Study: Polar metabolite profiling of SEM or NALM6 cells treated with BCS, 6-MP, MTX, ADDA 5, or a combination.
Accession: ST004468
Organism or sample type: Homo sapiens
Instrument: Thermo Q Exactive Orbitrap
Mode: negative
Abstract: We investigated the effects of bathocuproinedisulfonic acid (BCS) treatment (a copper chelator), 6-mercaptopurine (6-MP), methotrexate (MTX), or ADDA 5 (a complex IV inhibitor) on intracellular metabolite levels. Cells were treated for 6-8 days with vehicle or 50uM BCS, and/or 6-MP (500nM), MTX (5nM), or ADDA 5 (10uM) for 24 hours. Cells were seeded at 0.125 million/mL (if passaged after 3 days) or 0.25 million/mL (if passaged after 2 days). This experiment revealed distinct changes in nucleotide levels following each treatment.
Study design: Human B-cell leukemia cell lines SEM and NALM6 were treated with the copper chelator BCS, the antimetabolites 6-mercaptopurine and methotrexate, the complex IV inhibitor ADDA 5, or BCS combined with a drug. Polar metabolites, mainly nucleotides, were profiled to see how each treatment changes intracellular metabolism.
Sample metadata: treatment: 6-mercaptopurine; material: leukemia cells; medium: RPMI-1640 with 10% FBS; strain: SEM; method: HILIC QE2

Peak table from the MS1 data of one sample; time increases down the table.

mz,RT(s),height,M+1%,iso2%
105.047,374,4.7e5,-,-
175.063,374,4.7e5,-,-
163.064,374,4.6e5,-,-
107.026,374,4.3e5,-,-
108.005,374,4.2e5,-,-
144.058,374,3.3e5,-,-
316.040,374,3.0e5,-,-
141.022,374,2.9e5,-,-
79.030,374,2.8e5,-,-
94.030,374,2.8e5,-,-
186.080,374,2.7e5,-,-
172.064,374,2.6e5,-,-
110.037,374,2.5e5,-,-
146.074,374,2.2e5,-,-
259.046,374,1.7e5,-,-
422.004,374,1.7e5,-,-
174.018,375,8.2e5,-,-
257.874,375,2.2e5,-,-
133.042,375,2.0e5,-,-
409.043,376,2.3e6,-,-
276.017,376,2.2e6,-,-
555.021,376,1.6e6,26,-
379.979,376,1.2e6,-,-
537.009,376,1.0e6,-,-
408.047,376,6.1e5,-,-
395.179,376,4.3e5,-,-
641.946,376,3.4e5,-,-
437.049,376,2.2e5,-,-
427.056,376,2.0e5,-,-
74.025,378,3.1e5,-,-
121.031,378,2.5e5,-,-
272.002,380,2.2e6,-,-
226.997,380,1.7e6,-,-
347.026,380,1.5e6,-,-
115.005,380,7.2e5,-,-
174.014,380,6.3e5,-,-
154.986,380,3.4e5,-,-
229.977,380,3.1e5,-,-
364.052,380,3.0e5,-,-
166.016,380,2.5e5,-,-
219.016,380,1.8e5,-,-
121.001,381,1.2e6,-,-
213.992,381,7.2e5,-,-
227.005,381,3.9e5,-,-
135.988,381,2.8e5,-,-
395.179,381,2.3e5,-,-
142.016,381,1.9e5,-,-
303.975,383,1.6e6,-,-
273.976,383,1.6e6,13,-
367.007,383,1.4e6,19,11
275.980,383,1.3e6,-,-
174.018,383,1.1e6,-,-
165.042,383,1.0e6,-,-
123.016,383,9.5e5,-,-
261.981,383,8.4e5,-,-
245.972,383,8.0e5,-,-
812.923,383,7.3e5,-,-
232.974,383,7.1e5,-,-
233.982,383,6.6e5,-,-
87.885,383,5.5e5,-,-
394.758,383,5.1e5,19,-
245.039,383,4.8e5,-,-
127.005,383,4.4e5,-,-
245.982,383,3.9e5,-,-
108.005,383,3.8e5,-,-
413.085,383,3.8e5,-,-
283.264,383,3.6e5,-,-
120.022,383,3.5e5,-,-
278.983,383,3.0e5,-,-
216.979,383,2.9e5,-,-
337.013,383,2.8e5,-,-
228.979,383,2.6e5,-,-
416.947,383,2.4e5,-,-
153.992,383,2.4e5,-,-
333.042,383,2.4e5,-,-
364.062,383,2.3e5,-,-
192.031,383,2.3e5,-,-
84.333,383,2.2e5,-,-
776.962,383,2.2e5,-,-
167.990,383,2.1e5,-,-
366.971,383,1.8e5,-,-
271.035,383,1.7e5,-,-
427.940,383,1.7e5,-,-
409.043,384,1.9e6,13,-
586.993,384,1.8e6,23,9
555.021,384,1.7e6,23,-
380.986,384,1.6e6,17,-
351.012,384,1.3e6,17,10
390.037,384,9.6e5,-,-
537.009,384,8.1e5,22,-
436.046,384,7.8e5,16,-
379.979,384,7.1e5,-,-
625.951,384,5.3e5,-,-
246.024,384,5.1e5,-,-
408.047,384,4.8e5,-,-
594.979,384,3.6e5,-,-
373.022,384,3.6e5,-,-
395.167,384,3.1e5,-,-
398.955,384,3.1e5,-,-
382.966,384,3.1e5,-,-
